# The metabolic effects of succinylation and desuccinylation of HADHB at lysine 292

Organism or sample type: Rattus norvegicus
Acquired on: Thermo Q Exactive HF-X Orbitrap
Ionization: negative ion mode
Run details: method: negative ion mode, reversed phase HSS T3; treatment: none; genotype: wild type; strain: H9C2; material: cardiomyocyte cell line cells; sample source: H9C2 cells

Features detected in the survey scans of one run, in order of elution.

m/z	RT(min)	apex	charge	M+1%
95.0240	5.53	5.4e5	-	-
309.1705	5.53	5.3e5	-	-
108.0443	5.53	4.7e5	-	-
291.1221	5.55	4.6e6	1	21
125.0233	5.55	2.2e6	-	-
301.1647	5.55	1.0e6	-	-
588.1886	5.55	8.3e5	-	-
156.0658	5.55	6.0e5	-	-
287.1858	5.55	6.0e5	-	-
213.1852	5.55	4.7e5	-	-
151.0754	5.55	4.6e5	-	-
166.0498	5.56	6.0e6	-	-
141.0910	5.56	5.9e6	1	8
325.1637	5.56	2.7e6	-	-
297.0883	5.56	2.4e6	-	-
191.1064	5.56	2.3e6	-	-
250.1440	5.56	1.2e6	-	-
343.1147	5.56	1.1e6	-	-
393.0434	5.56	8.8e5	-	-
416.2474	5.56	7.8e5	-	-
158.1258	5.56	4.9e5	-	-
133.0494	5.56	4.5e5	-	-
308.1982	5.57	3.5e6	1	22
299.0245	5.57	3.2e6	1	25
207.0656	5.57	1.3e6	-	-
336.1275	5.57	1.2e6	-	-
487.1797	5.57	8.3e5	-	-
323.1483	5.57	7.0e5	-	-
255.1030	5.57	6.7e5	-	-
375.0329	5.57	6.5e5	-	-
305.1379	5.57	6.2e5	-	-
327.2156	5.58	5.3e6	1	23
206.1168	5.58	1.1e6	-	-
196.1337	5.58	5.0e5	-	-
303.0843	5.58	4.9e5	-	-
315.0571	5.60	4.7e6	-	-
351.0340	5.60	3.0e6	-	-
179.0698	5.60	1.9e6	-	-
271.1899	5.60	7.4e5	-	-
868.5969	5.60	6.6e5	-	-
